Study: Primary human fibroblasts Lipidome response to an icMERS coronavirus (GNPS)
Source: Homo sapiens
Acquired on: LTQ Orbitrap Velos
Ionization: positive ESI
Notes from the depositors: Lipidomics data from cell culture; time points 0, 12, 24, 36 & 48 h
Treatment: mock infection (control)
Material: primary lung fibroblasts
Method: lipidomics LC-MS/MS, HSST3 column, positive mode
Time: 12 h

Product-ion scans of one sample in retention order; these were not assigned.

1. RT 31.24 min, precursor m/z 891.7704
>50%: [607.5391]
15-50%: [874.7185, 873.5476, 867.1508, 804.8304]
4-15%: [859.7048, 856.7159, 855.7921, 832.2953, 810.3928, 806.8793, 805.7490, 732.2828, 608.3727]

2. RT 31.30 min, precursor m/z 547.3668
>50%: [529.5328]
15-50%: [530.4462, 528.7663, 515.5465, 489.4217, 487.4850]
4-15%: [512.3834, 511.5454, 503.3987, 501.5165, 485.4129, 473.3293, 459.2878, 417.2710]

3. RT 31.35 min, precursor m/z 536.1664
>50%: [299.0618, 281.0512, 149.0449]
15-50%: [415.0365, 359.0285, 344.9763, 167.0554]
4-15%: [341.0178, 326.9653, 239.0947, 225.0428, 223.0635, 221.0841]
<4%: [355.0701]

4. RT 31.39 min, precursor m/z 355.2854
>50%: [337.3693, 299.1870, 267.0403, 243.1080]
15-50%: [295.2421, 267.9903, 233.2267, 131.0298]
4-15%: [338.3445, 327.2216, 319.2906, 309.3396, 281.2539, 112.9896]

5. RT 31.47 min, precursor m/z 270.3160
>50%: [252.1784, 85.0793]
15-50%: [253.2219, 234.2356, 210.2037, 99.1221, 71.0606]
4-15%: [228.2231, 224.2459, 216.2636, 212.1446, 196.1689, 186.1291, 113.0842]

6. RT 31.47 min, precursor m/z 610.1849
>50%: [355.0705]
15-50%: [299.0622, 285.0100, 239.0951, 221.0845, 149.0451]
4-15%: [418.9962, 415.0371, 400.9854, 344.9769, 281.0515, 167.0557]
<4%: [266.9991, 225.0430]

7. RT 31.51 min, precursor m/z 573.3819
>50%: [555.5134]
15-50%: [556.4066, 554.7881, 537.4731, 515.5028, 513.4878]
4-15%: [564.5755, 538.4232, 517.4973, 499.5034, 475.4382, 461.5313, 443.4404, 441.3701]

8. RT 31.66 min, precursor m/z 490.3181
>50%: [434.2534, 378.1907]
15-50%: [377.1878]
4-15%: [490.3139, 433.2501, 322.1284, 321.1254, 252.1672, 234.1570]
<4%: [253.1706, 251.1645, 235.1591, 233.1519, 206.1624]

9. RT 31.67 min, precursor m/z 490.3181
>50%: [434.2935]
15-50%: [473.4231, 433.3485]
4-15%: [472.5436, 434.9739, 378.3300]
<4%: [474.3243, 455.3837, 377.2364]

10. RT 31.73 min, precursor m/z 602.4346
>50%: [585.4758, 584.4999, 515.3077]
15-50%: [567.4666, 546.3430]
4-15%: [594.3152, 586.2912, 545.5206, 544.5917, 543.5632, 542.5488, 529.5042, 526.5153, 517.1517]

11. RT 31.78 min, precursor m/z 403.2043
>50%: [347.1475]
15-50%: [385.3601]
4-15%: [386.3813, 384.3372, 329.1596]
<4%: [367.4333, 361.2813, 347.9929, 343.0904, 291.1816, 283.2830, 197.0910]

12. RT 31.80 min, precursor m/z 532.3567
>50%: [515.4770, 514.4143, 476.3104]
15-50%: [497.4119, 473.4615, 472.5092]
4-15%: [523.9280, 496.3680, 475.3247, 474.5284, 457.1222, 448.1934, 447.2100, 389.1127]

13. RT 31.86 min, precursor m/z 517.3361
>50%: [461.2729, 405.2097, 404.2071]
15-50%: [460.2697, 227.2006]
4-15%: [517.3370, 403.2030, 349.1468, 348.1441]
<4%: [443.2643, 347.1406, 310.2831, 309.2806, 292.0805]

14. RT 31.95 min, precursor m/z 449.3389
>50%: [431.4240]
15-50%: [432.3309, 391.3433]
4-15%: [433.2623, 413.4308, 393.3305, 389.3647, 375.3317, 361.3552]
<4%: [440.8543, 421.5052, 407.4798, 335.1671, 165.1790]

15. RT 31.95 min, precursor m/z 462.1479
>50%: [444.3849, 359.0298, 341.0206, 312.2982, 123.1172, 109.1017]
15-50%: [393.9443, 349.1432, 341.3014, 280.0715, 181.1590, 163.1488, 137.1320, 125.0598]

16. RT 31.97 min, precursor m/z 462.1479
>50%: [445.2119]
15-50%: [444.5449, 319.1474]
4-15%: [443.4504, 312.3663]
<4%: [453.3425, 445.9006, 427.3984, 420.5020, 406.3495, 405.3656, 402.4249, 311.3203, 209.1468]

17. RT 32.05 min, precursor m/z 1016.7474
>50%: [227.1116]
15-50%: [999.8928]
4-15%: [999.0742, 359.3500, 271.2010, 255.2629]
<4%: [972.7305, 817.5825, 773.7483, 579.4283, 528.3177, 403.3977, 315.3321, 228.1131]

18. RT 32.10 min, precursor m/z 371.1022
>50%: [355.1122]
4-15%: [353.3700, 259.2691]
<4%: [355.8616, 335.3341, 334.3419, 315.2920, 313.3234, 310.7421, 241.0711, 129.1038]

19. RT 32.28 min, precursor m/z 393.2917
>50%: [375.3351, 281.1727, 280.1426, 149.9766, 148.9689]
15-50%: [335.3617, 279.2136, 263.1068, 262.1802, 150.9988, 114.0704, 113.0675]
4-15%: [169.1055, 168.0073]

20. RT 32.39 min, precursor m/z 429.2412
>50%: [341.1113]
15-50%: [318.9485]
4-15%: [411.4067, 359.0946, 209.0031]
<4%: [412.3496, 393.3589, 369.4315, 355.3302, 345.4121, 342.1655, 331.3853, 319.8047, 289.3230]

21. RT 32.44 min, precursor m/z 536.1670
>50%: [299.0621, 281.0515, 149.0450]
15-50%: [415.0369, 359.0289, 344.9767, 167.0556]
4-15%: [341.0180, 326.9657, 239.0948, 223.0638, 221.0845, 104.1072]
<4%: [225.0429]

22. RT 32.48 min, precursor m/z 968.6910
>50%: [227.1393]
15-50%: [951.6262]
4-15%: [594.2852, 487.4061, 359.2912]
<4%: [769.6652, 725.5942, 612.3406, 595.2424, 575.4551, 531.4919, 381.3578, 271.2529, 227.9486]

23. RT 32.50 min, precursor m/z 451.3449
>50%: [433.3362]
15-50%: [392.2882, 391.3701]
4-15%: [434.5133, 419.5003, 405.4564, 395.2714, 393.4044, 169.0765, 167.1276, 165.1264, 123.0071]
<4%: [409.3874, 364.3810]

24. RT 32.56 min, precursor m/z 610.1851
>50%: [355.0702]
15-50%: [299.0620, 285.0098, 239.0949, 221.0844, 149.0450]
4-15%: [418.9956, 415.0367, 400.9851, 344.9767, 281.0513, 167.0556]
<4%: [266.9993, 225.0429]

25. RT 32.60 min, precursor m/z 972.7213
>50%: [227.1372]
15-50%: [955.8234]
4-15%: [359.3162, 271.1895, 228.0702]
<4%: [956.7814, 954.6229, 940.7209, 881.7446, 729.6156, 667.5614, 315.2864, 255.1848]

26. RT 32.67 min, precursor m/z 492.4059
>50%: [475.4452, 474.4073]
15-50%: [457.4024, 432.2214]
4-15%: [483.9388, 449.4782, 434.3447, 433.2444, 419.2898, 407.3539, 391.1017, 377.4035, 373.2587, 227.2581]

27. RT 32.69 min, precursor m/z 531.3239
>50%: [475.3085]
4-15%: [419.2430]
<4%: [513.4608, 512.5743, 476.2289]

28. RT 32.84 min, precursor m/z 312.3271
>50%: [312.3262]
15-50%: [312.3616]
4-15%: [311.3158]
<4%: [312.2548, 312.2396, 312.2210, 312.2053, 312.1526]

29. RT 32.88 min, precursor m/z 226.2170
>50%: [167.1631, 166.0586]
15-50%: [209.1815, 208.1053, 150.1549]
4-15%: [198.0485, 194.1435, 190.0553, 184.1443, 169.1066, 155.1286, 141.1611, 123.1401]
<4%: [138.0064]

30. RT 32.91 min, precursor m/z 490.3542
>50%: [473.4260]
15-50%: [472.4569, 455.3400, 273.1190]
4-15%: [434.2968, 329.2613]
<4%: [454.4351, 433.3327, 432.4315, 416.1601, 406.4072, 405.1677, 324.3639, 151.1242]

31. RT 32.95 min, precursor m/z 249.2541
>50%: [132.1422]
15-50%: [118.1305]
4-15%: [231.2374]
<4%: [232.2342, 207.2053, 205.1151, 203.0150, 191.2228, 179.0410, 171.2109, 123.0779]

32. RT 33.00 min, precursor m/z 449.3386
>50%: [431.4285]
4-15%: [433.1251, 432.3271, 413.4841, 405.4346, 403.2312, 393.3120, 391.4344, 389.4135, 376.4284, 375.4156, 323.3463, 229.1486, 123.1457]

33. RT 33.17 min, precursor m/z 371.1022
>50%: [355.0612]
15-50%: [353.3283, 352.3435, 259.1525]
4-15%: [335.4169, 241.0709, 147.0092, 128.9957]
<4%: [356.0537, 323.3442, 315.2786, 311.2917, 124.0618, 95.1249]

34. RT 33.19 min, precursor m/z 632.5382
>50%: [520.4571, 519.4706]
4-15%: [518.5034, 478.4427, 477.5211, 476.4981]
<4%: [617.4526, 615.4642, 614.4967, 560.4653, 521.0782, 391.3100, 365.3308, 364.3070]

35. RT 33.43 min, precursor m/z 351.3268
>50%: [351.3221, 333.3153, 183.1378, 137.1324, 123.1169, 109.1012, 95.0856]
15-50%: [249.2213, 165.1274, 151.1480, 141.0910, 113.0598, 111.1169, 97.1013]

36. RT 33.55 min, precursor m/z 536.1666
>50%: [299.0621, 281.0515, 149.0450]
15-50%: [415.0370, 359.0290, 344.9767, 167.0556]
4-15%: [341.0182, 326.9659, 239.0949, 223.0636, 221.0844]
<4%: [503.1082, 225.0430]

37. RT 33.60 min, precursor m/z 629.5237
>50%: [517.4943]
15-50%: [543.5335, 518.4860, 431.4253]
4-15%: [611.6270, 599.5847, 487.5026, 476.5049, 475.4733, 461.4426]
<4%: [557.5848, 500.4935, 364.3446, 363.3803]

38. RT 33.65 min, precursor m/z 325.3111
>50%: [325.3074, 307.2997]
15-50%: [135.1169, 123.1169, 121.1012, 109.1012, 97.1013, 95.0857]
4-15%: [289.2893, 149.1326, 111.1170, 107.0856, 97.0650, 93.0700]

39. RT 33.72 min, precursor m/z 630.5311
>50%: [519.4536]
15-50%: [518.4957]
4-15%: [520.1807, 477.4826, 476.4701, 475.5428]
<4%: [616.5983, 559.6389, 502.5123, 364.3278, 363.3031]

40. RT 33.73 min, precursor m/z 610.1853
>50%: [355.0704]
15-50%: [299.0621, 285.0099, 239.0950, 221.0844, 149.0450]
4-15%: [418.9958, 415.0370, 400.9852, 344.9767, 281.0515, 167.0556]
<4%: [266.9988, 225.0432]

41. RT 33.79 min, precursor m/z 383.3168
>50%: [365.2766, 267.2303]
15-50%: [323.2728, 249.2629, 123.0492]
4-15%: [355.4337, 354.3839, 324.3152, 253.2664, 179.2160, 151.1831, 137.1348, 111.1304, 109.0555]

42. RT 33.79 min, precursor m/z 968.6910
>50%: [227.2005]
15-50%: [283.2633, 171.1380]
4-15%: [255.2314, 199.1692]
<4%: [111.0441]

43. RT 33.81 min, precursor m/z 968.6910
>50%: [227.1805]
15-50%: [951.7135, 283.2539]
4-15%: [950.8402, 933.8604, 899.8590, 884.5087, 851.6934, 843.7456, 255.2770]
<4%: [944.3870, 767.1660, 713.5636, 594.2459]

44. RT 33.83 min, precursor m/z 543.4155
>50%: [526.3644, 525.4510, 487.3224, 342.3687]
15-50%: [511.6978, 508.4968, 500.4531, 485.3380, 483.4136, 469.3222, 455.4007, 423.3455, 340.3977]
4-15%: [488.2039]

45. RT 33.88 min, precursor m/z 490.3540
>50%: [473.4005]
15-50%: [472.6604, 455.4170]
4-15%: [471.7632, 329.2137, 151.1984]
<4%: [474.3099, 458.4545, 454.7277, 434.3129, 432.4678, 429.7496, 378.3727, 206.9622]

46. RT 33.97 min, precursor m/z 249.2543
>50%: [132.1089]
15-50%: [118.0940]
4-15%: [231.2222]
<4%: [232.1119, 207.2039, 203.2481, 189.1830, 165.0955, 135.1581, 123.1177]

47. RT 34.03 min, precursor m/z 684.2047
>50%: [359.0285, 355.0698]
15-50%: [429.0887, 341.0178, 299.0618, 285.0096, 239.0948, 225.0427, 221.0843, 149.0449]
4-15%: [418.9960, 400.9840, 281.0509, 167.0554]

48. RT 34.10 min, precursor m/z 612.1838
>50%: [357.0674, 355.0695]
15-50%: [356.0704, 301.0592, 299.0616, 287.0066, 285.0095, 239.0945, 221.0841, 149.0447]
4-15%: [417.0344, 402.9831, 286.0097, 223.0808]

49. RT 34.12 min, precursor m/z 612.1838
>50%: [357.0751, 355.0851]
15-50%: [356.0796]
4-15%: [595.3658, 594.4673, 579.3338, 373.1852, 281.0888, 221.1486]
<4%: [593.6180, 372.1519, 371.1030, 283.0818, 282.1820]

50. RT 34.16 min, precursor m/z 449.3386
>50%: [431.3546]
15-50%: [389.3273]
4-15%: [433.2236, 432.4660, 421.3098, 417.3911, 413.4344, 403.3007, 393.3026, 391.4730, 375.2365, 361.1230, 349.2279, 307.2007]

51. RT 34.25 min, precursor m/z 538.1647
>50%: [417.0345, 301.0587, 299.0615, 283.0482, 149.0448]
15-50%: [505.1054, 361.0262, 346.9738, 300.0624, 282.0513, 281.0510, 167.0554, 151.0416, 104.1071]

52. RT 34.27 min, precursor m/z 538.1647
>50%: [521.1119]
15-50%: [505.1749]
4-15%: [519.5886, 283.0249, 280.9865]
<4%: [521.9559, 504.3933, 503.4899, 480.4871, 478.2481, 282.0217]

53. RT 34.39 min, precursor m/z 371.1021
>50%: [355.0933]
4-15%: [353.3615, 352.4149, 259.1785]
<4%: [335.3403, 334.3326, 241.1497]

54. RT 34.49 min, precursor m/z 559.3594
>50%: [541.5127, 503.3922]
15-50%: [542.5447, 502.4738, 501.4338]
4-15%: [540.6765, 531.3856, 527.4130, 499.3840, 485.4738, 447.4944]
<4%: [523.5447, 515.5002, 446.3436]

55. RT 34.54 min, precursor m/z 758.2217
>50%: [299.0618, 184.0733]
15-50%: [429.0888, 415.0365, 359.0285, 355.0698, 341.0179, 281.0511, 221.0843, 149.0450]
4-15%: [503.1063, 239.0948, 225.0426, 167.0555]

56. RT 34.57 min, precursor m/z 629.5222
>50%: [629.5219]
15-50%: [517.3973, 431.3366]
4-15%: [543.4613, 475.3991]
<4%: [614.4987, 557.4774, 556.4698, 555.4623, 500.4059, 487.3990, 461.3346, 364.2818, 363.2744]

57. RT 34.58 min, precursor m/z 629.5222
>50%: [517.4712]
15-50%: [543.5384, 431.4421]
4-15%: [518.1959, 487.4991, 475.5066, 461.4193]
<4%: [614.6152, 599.7295, 573.5805, 500.5123, 364.3618]

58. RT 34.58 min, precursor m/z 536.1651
>50%: [299.0618, 281.0512]
15-50%: [415.0365, 344.9763, 167.0554, 149.0449]
4-15%: [359.0286, 341.0181, 326.9657, 239.0947, 223.0635, 221.0841]
<4%: [503.1071, 225.0431]

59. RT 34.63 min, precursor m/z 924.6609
>50%: [227.2005]
15-50%: [283.2633, 171.1380]
<4%: [255.2317, 199.1689, 111.0441]

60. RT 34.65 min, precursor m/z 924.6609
>50%: [227.1890]
15-50%: [907.7731, 283.3381]
4-15%: [906.5769, 255.2423]
<4%: [889.5764, 882.6576, 865.6940, 839.6617, 681.6433, 487.3838, 443.5122, 228.2357, 199.1705]

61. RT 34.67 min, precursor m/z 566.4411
>50%: [549.5820, 548.5930, 369.4063]
15-50%: [531.5583, 511.3251, 508.6165, 507.4529, 506.4589]
4-15%: [550.4787, 547.8995, 534.3950, 481.0486, 311.3600, 283.2487]

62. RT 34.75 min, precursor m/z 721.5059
>50%: [184.0732]
4-15%: [646.6721, 576.7495, 519.3444, 518.3402, 421.3553, 293.8502, 289.9089, 250.1553, 154.9780]

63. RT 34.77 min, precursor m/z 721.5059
>50%: [703.6086, 663.6475, 571.5281]
15-50%: [710.0122, 704.6079, 702.6959, 689.5796, 662.7791, 661.6365, 645.7891, 627.7051, 623.6000, 606.7776, 573.5753]

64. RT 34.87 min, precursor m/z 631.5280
>50%: [519.4832]
15-50%: [545.5443, 518.5134]
4-15%: [544.5624, 517.5036, 489.5065, 477.4969, 476.4787, 433.4072, 432.4216, 431.4293]
<4%: [601.6342, 488.5173, 463.4119]

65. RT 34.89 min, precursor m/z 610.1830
>50%: [355.0696]
15-50%: [299.0616, 285.0094, 239.0946, 221.0840]
4-15%: [418.9951, 415.0363, 400.9846, 344.9761, 281.0510, 167.0553, 149.0447]
<4%: [266.9985, 225.0424]

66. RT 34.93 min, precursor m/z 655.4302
>50%: [638.6115, 637.4229, 599.4388]
15-50%: [597.6042, 595.5219, 543.6016, 535.2333, 525.3522, 467.4297]
4-15%: [581.3069, 567.7857, 519.4420, 482.5559, 398.3183]

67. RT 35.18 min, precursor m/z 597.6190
>50%: [579.4630, 300.3429, 299.3353, 298.3501]
15-50%: [580.5621, 505.4044, 489.3711, 487.3893]
4-15%: [541.4948, 475.3961, 383.4148, 341.2472, 251.1664, 201.1747]

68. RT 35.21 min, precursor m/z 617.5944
>50%: [600.5364, 599.5022, 255.2215, 227.2332]
15-50%: [581.5269, 559.6127, 557.4937, 320.3322]
4-15%: [582.5589, 558.8114, 541.4185, 487.3340, 256.2113, 199.1351]

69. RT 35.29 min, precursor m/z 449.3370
>50%: [431.4533]
15-50%: [389.4698]
4-15%: [433.1416, 432.3552, 419.4745, 413.4115, 405.4784, 403.4279, 393.4004, 391.3698, 123.1054]
<4%: [373.4285, 291.2255, 109.1419]

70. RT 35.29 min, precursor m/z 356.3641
>50%: [286.0098]
15-50%: [338.3419, 287.0067, 285.0098]
4-15%: [339.3259, 326.3421, 310.3437, 300.3254, 295.2995, 284.3307, 267.9994, 267.0007, 104.0341]
<4%: [269.9758]

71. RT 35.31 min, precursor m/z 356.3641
>50%: [339.2885, 338.3714]
15-50%: [269.0680, 268.0224, 267.0408]
4-15%: [340.1760, 326.7995, 320.3675, 312.3878, 297.3244, 284.3145]
<4%: [310.3412, 299.3157, 209.1286]

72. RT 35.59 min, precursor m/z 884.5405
>50%: [283.2632, 227.2002, 171.1378]
4-15%: [797.5081, 184.0733]
<4%: [826.4321, 689.1548, 602.2488, 354.0145, 312.3206, 255.2317, 186.7755, 143.0912, 141.1345]

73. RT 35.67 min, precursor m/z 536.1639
>50%: [299.0618, 281.0512, 149.0449]
15-50%: [415.0366, 359.0285, 344.9762, 167.0554]
4-15%: [341.0179, 326.9655, 239.0947, 225.0428, 223.0634, 221.0842]
<4%: [503.1080]

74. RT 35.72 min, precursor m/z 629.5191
>50%: [629.5216]
15-50%: [517.3971, 431.3365]
4-15%: [543.4611, 475.3984]
<4%: [614.4969, 557.4805, 555.4629, 500.4044, 487.3988, 461.3350, 444.3426, 388.2809, 363.2731]

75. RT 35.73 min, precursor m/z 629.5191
>50%: [517.4355]
15-50%: [543.5354, 431.3630]
4-15%: [612.5383, 611.5747, 487.4364, 475.4596]
<4%: [599.5325, 573.5539, 569.4724, 518.4854, 500.5062, 461.4370, 364.3607]

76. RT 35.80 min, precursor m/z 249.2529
>50%: [132.0617]
15-50%: [118.0853]
4-15%: [231.1411]
<4%: [232.1218, 221.1773, 207.1180, 204.1635, 203.2242, 189.2034, 179.1925, 176.1951, 161.1175, 151.0994, 123.0447]

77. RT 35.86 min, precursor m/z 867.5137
>50%: [849.6000, 782.7201, 385.3478]
15-50%: [695.6541, 482.3024]
4-15%: [835.7604, 792.9600, 779.4423, 769.7026, 737.7760, 713.5852, 508.4148, 507.2968, 480.2596]

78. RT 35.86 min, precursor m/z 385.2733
>50%: [385.2771, 343.3402, 323.3309, 145.1012, 133.1012, 131.0856, 119.0856, 117.0699, 107.0856, 105.0700, 95.0857, 93.0700, 91.0543]
15-50%: [121.1012]

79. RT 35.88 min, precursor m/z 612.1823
>50%: [357.0674, 355.0697]
15-50%: [356.0704, 301.0586, 299.0616, 287.0063, 285.0095, 239.0949, 221.0840, 149.0448]
4-15%: [417.0352, 402.9828, 286.0095, 223.0809]

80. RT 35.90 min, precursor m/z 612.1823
>50%: [357.0458]
15-50%: [356.0934, 355.0962]
4-15%: [595.3558, 594.5455, 579.2798, 373.1348, 283.0907, 281.1049, 221.1188]
<4%: [593.5275, 372.1677, 371.0741, 282.0748]

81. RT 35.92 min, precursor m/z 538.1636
>50%: [417.0348, 301.0590, 299.0619, 283.0483, 149.0449]
15-50%: [361.0259, 346.9740, 300.0623, 282.0516, 281.0512, 167.0555, 151.0417]
4-15%: [416.0369, 221.0839]

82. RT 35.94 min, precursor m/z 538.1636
>50%: [521.1584]
15-50%: [505.1688]
4-15%: [283.0918, 281.0800]
<4%: [522.3333, 519.7192, 504.4963, 397.4815, 282.1046]

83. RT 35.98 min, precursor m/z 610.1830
>50%: [356.0704, 355.0700]
15-50%: [300.0622, 299.0618, 286.0099, 285.0097, 239.0947, 221.0842, 149.0449]
4-15%: [416.0371, 401.9853, 282.0516, 281.0512, 222.0845]

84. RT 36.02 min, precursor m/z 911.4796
>50%: [911.4797]
15-50%: [527.2139, 509.2038]
<4%: [583.2387, 561.2554, 373.2116, 227.2006, 198.9741, 176.9925, 142.9483, 124.9374]

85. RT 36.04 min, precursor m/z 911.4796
>50%: [509.3139]
15-50%: [510.3046]
4-15%: [893.7551]
<4%: [894.6537, 837.6014, 561.3974, 527.4149]

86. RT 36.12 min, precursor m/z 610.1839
>50%: [355.0698]
15-50%: [299.0617, 285.0096, 239.0947, 221.0841, 149.0448]
4-15%: [418.9952, 415.0363, 400.9846, 344.9760, 281.0510, 167.0555]
<4%: [266.9987, 225.0432]

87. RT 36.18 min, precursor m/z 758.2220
>50%: [299.0619, 184.0733]
15-50%: [415.0367, 359.0286, 355.0699, 341.0175, 281.0512, 225.0427, 221.0840, 149.0448]
4-15%: [344.9765, 285.0097, 239.0948, 167.0553]

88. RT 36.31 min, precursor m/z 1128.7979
>50%: [255.2646]
15-50%: [1111.9888]
4-15%: [1111.2397, 387.4199, 227.1609]
<4%: [1050.5011, 1035.0486, 1009.7296, 885.7825, 691.5419, 487.4786, 299.2149, 271.2569, 256.0534]

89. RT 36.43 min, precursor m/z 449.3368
>50%: [431.3840]
15-50%: [419.5006]
4-15%: [433.0835, 432.2429, 417.4819, 405.3772, 403.3776, 393.3846, 391.3351, 389.2401, 337.3241]
<4%: [323.2444, 123.1048, 111.0542]

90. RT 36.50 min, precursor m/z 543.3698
>50%: [525.6372]
15-50%: [526.4900, 487.3775, 485.4117]
4-15%: [507.9138, 498.6869, 496.4695, 484.4487, 483.3281, 455.4049, 417.3771, 371.4229, 227.1782, 211.8167]

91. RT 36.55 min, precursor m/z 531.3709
>50%: [513.4879, 475.3770]
15-50%: [473.4349, 471.3711, 457.4250]
4-15%: [514.3840, 499.4069, 495.3911, 487.3617, 486.3484, 443.3971, 345.2873, 221.1470, 151.0052]
